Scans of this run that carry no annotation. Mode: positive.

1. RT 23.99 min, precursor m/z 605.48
x 594.98; abundance 100 / x 549.37; abundance 76 / x 493.07; abundance 69 / x 425.71; abundance 30 / x 314.21; abundance 14 / x 369.66; abundance 13 / x 595.98; abundance 12 / x 410.05; abundance 8 / x 483.12; abundance 8 / x 437.13; abundance 6 /
x 513.93; abundance 6 / x 418.40; abundance 6 / x 362.04; abundance 5 / x 278.88; abundance 5 / x 464.26; abundance 5 / x 301.83; abundance 4 / x 362.81; abundance 4 / x 370.73; abundance 3 / x 313.48; abundance 3 / x 306.47; abundance 3 /
x 491.85; abundance 3 / x 353.00; abundance 3

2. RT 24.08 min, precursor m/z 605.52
x 595.04; abundance 100 / x 549.22; abundance 80 / x 493.20; abundance 71 / x 425.58; abundance 47 / x 482.93; abundance 27 / x 596.01; abundance 25 / x 369.55; abundance 22 / x 313.99; abundance 11 / x 549.87; abundance 11 / x 439.61; abundance 9 /
x 410.12; abundance 7 / x 437.20; abundance 7 / x 356.36; abundance 7 / x 418.06; abundance 6 / x 514.36; abundance 6 / x 383.61; abundance 6 / x 273.31; abundance 6 / x 354.19; abundance 6 / x 352.88; abundance 5 / x 481.60; abundance 5 /
x 362.32; abundance 5 / x 385.75; abundance 4

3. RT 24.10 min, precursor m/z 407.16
x 278.61; abundance 100 / x 166.67; abundance 69 / x 165.19; abundance 35 / x 388.71; abundance 31 / x 148.93; abundance 30 / x 376.44; abundance 25 / x 154.76; abundance 21 / x 276.73; abundance 14 / x 387.51; abundance 12 / x 150.02; abundance 11 /
x 371.06; abundance 10 / x 334.82; abundance 9 / x 129.01; abundance 9 / x 290.92; abundance 7 / x 144.78; abundance 5 / x 304.99; abundance 4

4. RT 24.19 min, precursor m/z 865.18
x 474.79; abundance 100 / x 506.43; abundance 93 / x 380.65; abundance 35 / x 491.81; abundance 33 / x 352.77; abundance 31 / x 366.47; abundance 15 / x 732.24; abundance 11 / x 505.09; abundance 10 / x 747.53; abundance 10 / x 490.47; abundance 9 /
x 290.82; abundance 9 / x 503.80; abundance 8 / x 361.24; abundance 8 / x 738.15; abundance 6 / x 362.73; abundance 5 / x 481.35; abundance 5 / x 360.60; abundance 5 / x 863.15; abundance 4 / x 351.99; abundance 4 / x 681.28; abundance 3 /
x 780.28; abundance 3 / x 492.60; abundance 3

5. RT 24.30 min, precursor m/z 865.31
x 506.16; abundance 100 / x 475.08; abundance 74 / x 491.41; abundance 22 / x 492.25; abundance 18 / x 334.61; abundance 16 / x 504.82; abundance 15 / x 366.08; abundance 12 / x 380.29; abundance 10 / x 352.08; abundance 10 / x 362.66; abundance 9 /
x 308.61; abundance 8 / x 490.05; abundance 8 / x 394.58; abundance 4 / x 506.82; abundance 4 / x 507.57; abundance 4 / x 707.13; abundance 4 / x 367.20; abundance 3 / x 488.41; abundance 3 / x 355.38; abundance 3 / x 482.30; abundance 3 /
x 364.35; abundance 3 / x 487.34; abundance 3

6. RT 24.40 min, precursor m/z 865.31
x 506.36; abundance 100 / x 475.03; abundance 88 / x 491.94; abundance 58 / x 334.42; abundance 27 / x 490.92; abundance 19 / x 348.74; abundance 16 / x 352.55; abundance 16 / x 492.63; abundance 15 / x 351.89; abundance 15 / x 505.51; abundance 14 /
x 366.06; abundance 14 / x 474.08; abundance 12 / x 828.91; abundance 11 / x 316.96; abundance 9 / x 362.89; abundance 9 / x 489.24; abundance 8 / x 394.55; abundance 7 / x 706.71; abundance 6 / x 380.49; abundance 6 / x 487.22; abundance 6 /
x 351.04; abundance 6 / x 488.62; abundance 5

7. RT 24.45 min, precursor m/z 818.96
x 623.61; abundance 100 / x 727.27; abundance 21 / x 745.18; abundance 21 / x 774.69; abundance 16 / x 772.17; abundance 16 / x 731.43; abundance 14 / x 671.40; abundance 14 / x 403.67; abundance 12 / x 612.01; abundance 11 / x 661.13; abundance 10 /
x 322.98; abundance 9 / x 786.13; abundance 7 / x 689.16; abundance 5 / x 510.47; abundance 5 / x 622.49; abundance 5 / x 591.63; abundance 4 / x 673.44; abundance 2

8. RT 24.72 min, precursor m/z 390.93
x 149.03; abundance 100 / x 278.74; abundance 70 / x 166.73; abundance 66 / x 260.55; abundance 11 / x 259.81; abundance 5 / x 162.96; abundance 4 / x 180.61; abundance 4 / x 112.71; abundance 2 / x 111.98; abundance 1 / x 250.40; abundance 1 /
x 277.08; abundance 1

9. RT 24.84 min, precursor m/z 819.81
x 488.65; abundance 100 / x 757.59; abundance 83 / x 819.72; abundance 71 / x 707.33; abundance 58 / x 630.13; abundance 56 / x 745.57; abundance 53 / x 773.17; abundance 44 / x 429.07; abundance 43 / x 747.37; abundance 42 / x 260.59; abundance 30 /
x 385.34; abundance 24 / x 639.12; abundance 23 / x 767.77; abundance 23 / x 523.25; abundance 20 / x 693.69; abundance 19 / x 265.84; abundance 17 / x 437.01; abundance 16 / x 270.51; abundance 16 / x 263.56; abundance 14 / x 632.07; abundance 12 /
x 783.47; abundance 10 / x 629.19; abundance 10

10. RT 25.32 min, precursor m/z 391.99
x 149.01; abundance 100 / x 278.78; abundance 58 / x 166.74; abundance 49 / x 260.38; abundance 13 / x 278.10; abundance 5 / x 163.00; abundance 4 / x 112.64; abundance 3 / x 279.90; abundance 2 / x 180.81; abundance 2 / x 259.42; abundance 1 /
x 149.97; abundance 1 / x 258.13; abundance 1

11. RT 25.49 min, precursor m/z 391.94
x 149.00; abundance 100 / x 278.71; abundance 79 / x 166.78; abundance 53 / x 260.37; abundance 21 / x 180.80; abundance 4 / x 162.98; abundance 3 / x 112.56; abundance 3 / x 150.19; abundance 2 / x 279.76; abundance 2 / x 258.94; abundance 2

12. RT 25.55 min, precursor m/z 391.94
x 149.01; abundance 100 / x 278.69; abundance 75 / x 166.74; abundance 61 / x 260.45; abundance 18 / x 112.53; abundance 5 / x 163.09; abundance 4 / x 180.72; abundance 3 / x 166.01; abundance 2 / x 279.58; abundance 2 / x 149.87; abundance 2 /
x 259.21; abundance 1

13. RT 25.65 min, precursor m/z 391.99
x 149.01; abundance 100 / x 278.75; abundance 69 / x 166.74; abundance 55 / x 260.46; abundance 20 / x 180.65; abundance 4 / x 163.08; abundance 3 / x 112.57; abundance 2 / x 279.72; abundance 2 / x 165.77; abundance 1 / x 259.43; abundance 1

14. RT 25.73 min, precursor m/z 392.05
x 148.99; abundance 100 / x 278.70; abundance 66 / x 166.75; abundance 56 / x 260.43; abundance 13 / x 180.60; abundance 3 / x 112.73; abundance 3 / x 162.95; abundance 2 / x 279.97; abundance 1 / x 261.57; abundance 1 / x 150.00; abundance 1

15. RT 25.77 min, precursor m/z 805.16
x 413.07; abundance 100 / x 414.11; abundance 93 / x 299.56; abundance 16 / x 622.36; abundance 4 / x 760.35; abundance 3 / x 691.72; abundance 2 / x 426.50; abundance 2 / x 655.28; abundance 2 / x 752.09; abundance 1 / x 591.46; abundance 1 /
x 453.84; abundance 1 / x 301.06; abundance 1 / x 657.19; abundance 1

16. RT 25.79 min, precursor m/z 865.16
x 380.03; abundance 100 / x 491.28; abundance 100 / x 474.90; abundance 99 / x 492.18; abundance 82 / x 505.95; abundance 79 / x 801.13; abundance 75 / x 838.52; abundance 73 / x 351.96; abundance 51 / x 846.64; abundance 48 / x 364.78; abundance 46 /
x 847.25; abundance 46 / x 366.65; abundance 41 / x 658.70; abundance 32 / x 334.64; abundance 32 / x 625.40; abundance 29 / x 506.61; abundance 26 / x 497.22; abundance 23 / x 550.94; abundance 22 / x 378.68; abundance 21 / x 627.17; abundance 20 /
x 735.90; abundance 19 / x 308.10; abundance 19

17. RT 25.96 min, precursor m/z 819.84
x 801.15; abundance 100 / x 371.17; abundance 63 / x 774.92; abundance 59 / x 638.18; abundance 46 / x 399.43; abundance 32 / x 662.23; abundance 26 / x 520.05; abundance 24 / x 539.26; abundance 20 / x 543.26; abundance 18 / x 475.89; abundance 17 /
x 268.85; abundance 15 / x 350.96; abundance 14 / x 503.78; abundance 14 / x 802.23; abundance 13 / x 497.20; abundance 12 / x 400.84; abundance 11 / x 617.65; abundance 11 / x 783.66; abundance 10 / x 772.97; abundance 8 / x 710.11; abundance 7 /
x 335.11; abundance 7 / x 629.99; abundance 5

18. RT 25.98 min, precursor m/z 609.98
x 354.95; abundance 100 / x 284.77; abundance 57 / x 298.55; abundance 26 / x 386.64; abundance 21 / x 238.57; abundance 18 / x 266.85; abundance 13 / x 414.53; abundance 13 / x 564.10; abundance 12 / x 296.77; abundance 9 / x 370.15; abundance 9 /
x 268.91; abundance 8 / x 576.69; abundance 8 / x 483.18; abundance 8 / x 370.95; abundance 7 / x 488.85; abundance 7 / x 496.40; abundance 6 / x 251.75; abundance 5 / x 389.00; abundance 5 / x 249.12; abundance 5 / x 280.71; abundance 4 /
x 491.53; abundance 4 / x 312.79; abundance 3

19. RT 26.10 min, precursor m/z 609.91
x 354.93; abundance 100 / x 284.66; abundance 23 / x 298.81; abundance 22 / x 386.78; abundance 13 / x 439.20; abundance 12 / x 482.74; abundance 9 / x 372.37; abundance 7 / x 266.67; abundance 5 / x 431.87; abundance 5 / x 414.78; abundance 4 /
x 252.47; abundance 3 / x 310.23; abundance 3 / x 446.12; abundance 3 / x 488.26; abundance 3 / x 238.14; abundance 2 / x 220.73; abundance 2 / x 312.67; abundance 2 / x 496.71; abundance 2 / x 332.95; abundance 1 / x 218.87; abundance 1 /
x 268.92; abundance 1 / x 466.36; abundance 1

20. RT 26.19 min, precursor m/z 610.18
x 354.91; abundance 100 / x 284.59; abundance 42 / x 267.13; abundance 20 / x 298.63; abundance 18 / x 432.10; abundance 16 / x 386.52; abundance 14 / x 413.25; abundance 14 / x 418.20; abundance 9 / x 282.75; abundance 9 / x 264.86; abundance 6 /
x 268.57; abundance 6 / x 370.92; abundance 5 / x 237.94; abundance 5 / x 312.43; abundance 5 / x 371.86; abundance 4 / x 576.81; abundance 4 / x 406.09; abundance 4 / x 385.81; abundance 3 / x 372.67; abundance 3 / x 252.54; abundance 3 /
x 414.79; abundance 2 / x 277.33; abundance 2

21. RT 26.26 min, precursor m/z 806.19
x 414.01; abundance 100 / x 415.15; abundance 58 / x 413.08; abundance 43 / x 759.13; abundance 38 / x 789.15; abundance 21 / x 685.34; abundance 14 / x 507.13; abundance 14 / x 728.37; abundance 10 / x 730.99; abundance 9 / x 479.26; abundance 9 /
x 759.80; abundance 8 / x 366.44; abundance 7 / x 495.75; abundance 6 / x 672.72; abundance 5 / x 787.86; abundance 5 / x 554.17; abundance 5 / x 744.69; abundance 5 / x 707.58; abundance 4 / x 769.15; abundance 4 / x 300.76; abundance 3 /
x 478.62; abundance 3 / x 752.95; abundance 2

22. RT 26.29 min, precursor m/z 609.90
x 354.79; abundance 100 / x 298.68; abundance 39 / x 284.65; abundance 39 / x 386.62; abundance 20 / x 268.74; abundance 16 / x 238.46; abundance 13 / x 267.12; abundance 10 / x 521.79; abundance 10 / x 370.91; abundance 9 / x 563.97; abundance 7 /
x 257.97; abundance 7 / x 561.18; abundance 6 / x 353.28; abundance 6 / x 313.06; abundance 6 / x 282.05; abundance 5 / x 552.95; abundance 5 / x 490.92; abundance 5 / x 563.10; abundance 4 / x 576.87; abundance 4 / x 414.61; abundance 4 /
x 282.80; abundance 3 / x 513.44; abundance 2

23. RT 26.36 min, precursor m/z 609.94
x 354.80; abundance 100 / x 421.01; abundance 34 / x 284.70; abundance 29 / x 386.69; abundance 18 / x 330.60; abundance 14 / x 298.61; abundance 13 / x 482.65; abundance 13 / x 365.71; abundance 12 / x 370.77; abundance 11 / x 358.14; abundance 9 /
x 464.92; abundance 9 / x 252.70; abundance 8 / x 488.89; abundance 8 / x 510.24; abundance 8 / x 311.72; abundance 7 / x 297.16; abundance 7 / x 592.31; abundance 6 / x 225.93; abundance 6 / x 371.70; abundance 6 / x 400.92; abundance 5 /
x 256.80; abundance 5 / x 394.36; abundance 5

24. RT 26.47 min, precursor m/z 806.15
x 414.10; abundance 100 / x 415.14; abundance 54 / x 413.25; abundance 35 / x 759.02; abundance 34 / x 302.00; abundance 19 / x 689.19; abundance 16 / x 760.05; abundance 15 / x 787.51; abundance 15 / x 705.29; abundance 10 / x 729.65; abundance 10 /
x 609.66; abundance 10 / x 584.30; abundance 8 / x 481.10; abundance 8 / x 622.73; abundance 7 / x 507.33; abundance 7 / x 344.28; abundance 6 / x 777.46; abundance 5 / x 644.63; abundance 5 / x 745.07; abundance 4 / x 300.98; abundance 4 /
x 772.69; abundance 4 / x 500.08; abundance 4

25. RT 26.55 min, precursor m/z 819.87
x 674.65; abundance 100 / x 368.69; abundance 99 / x 773.02; abundance 72 / x 725.55; abundance 50 / x 317.16; abundance 50 / x 790.72; abundance 42 / x 442.87; abundance 39 / x 684.12; abundance 34 / x 613.81; abundance 31 / x 748.35; abundance 20 /
x 458.28; abundance 18 / x 818.28; abundance 9 / x 622.25; abundance 4

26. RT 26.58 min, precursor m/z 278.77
x 166.67; abundance 100 / x 148.92; abundance 66 / x 112.55; abundance 15 / x 188.00; abundance 12 / x 204.30; abundance 10 / x 179.48; abundance 8 / x 156.86; abundance 3 / x 246.35; abundance 2

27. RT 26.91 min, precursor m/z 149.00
x 116.62; abundance 100 / x 148.61; abundance 20 / x 129.52; abundance 8 / x 72.84; abundance 7 / x 85.17; abundance 6 / x 134.51; abundance 6

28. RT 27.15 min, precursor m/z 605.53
x 595.00; abundance 100 / x 493.14; abundance 62 / x 549.15; abundance 62 / x 425.61; abundance 61 / x 369.57; abundance 26 / x 596.02; abundance 24 / x 482.92; abundance 17 / x 313.78; abundance 12 / x 483.80; abundance 9 / x 370.67; abundance 9 /
x 549.78; abundance 8 / x 437.61; abundance 6 / x 514.44; abundance 5 / x 257.70; abundance 5 / x 463.91; abundance 5 / x 471.33; abundance 5 / x 482.23; abundance 5 / x 410.62; abundance 4 / x 201.07; abundance 4 / x 378.59; abundance 4 /
x 500.56; abundance 4 / x 458.25; abundance 4

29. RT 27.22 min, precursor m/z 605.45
x 594.99; abundance 100 / x 549.27; abundance 82 / x 493.17; abundance 81 / x 425.42; abundance 34 / x 369.35; abundance 19 / x 313.63; abundance 16 / x 482.93; abundance 15 / x 369.97; abundance 10 / x 410.34; abundance 8 / x 514.13; abundance 6 /
x 464.39; abundance 6 / x 478.54; abundance 6 / x 373.59; abundance 5 / x 418.30; abundance 5 / x 334.04; abundance 5 / x 596.04; abundance 4 / x 384.26; abundance 4 / x 278.48; abundance 4 / x 437.16; abundance 4 / x 402.16; abundance 3 /
x 383.51; abundance 3 / x 426.12; abundance 3

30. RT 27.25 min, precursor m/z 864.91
x 506.58; abundance 100 / x 357.53; abundance 63 / x 782.76; abundance 43 / x 491.50; abundance 43 / x 571.40; abundance 41 / x 379.64; abundance 39 / x 326.24; abundance 33 / x 863.17; abundance 33 / x 348.75; abundance 31 / x 364.48; abundance 30 /
x 766.59; abundance 26 / x 505.23; abundance 21 / x 485.10; abundance 18 / x 535.23; abundance 15 / x 475.33; abundance 14 / x 354.95; abundance 12 / x 496.95; abundance 12 / x 753.67; abundance 11 / x 481.29; abundance 11 / x 492.29; abundance 9 /
x 729.32; abundance 8 / x 419.67; abundance 7

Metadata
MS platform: LCQ Advantage
Preparation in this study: Culture extracts fractionated into seven fractions (A-G), each run in triplicate; LC-MS/MS on an LCQ Advantage ion trap.
Treatment: untreated
Run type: medium control
Project: Biofilm inhibitor taurolithocholic acid alters colony morphology, specialized metabolism, and virulence of Pseudomonas aeruginosa
MassIVE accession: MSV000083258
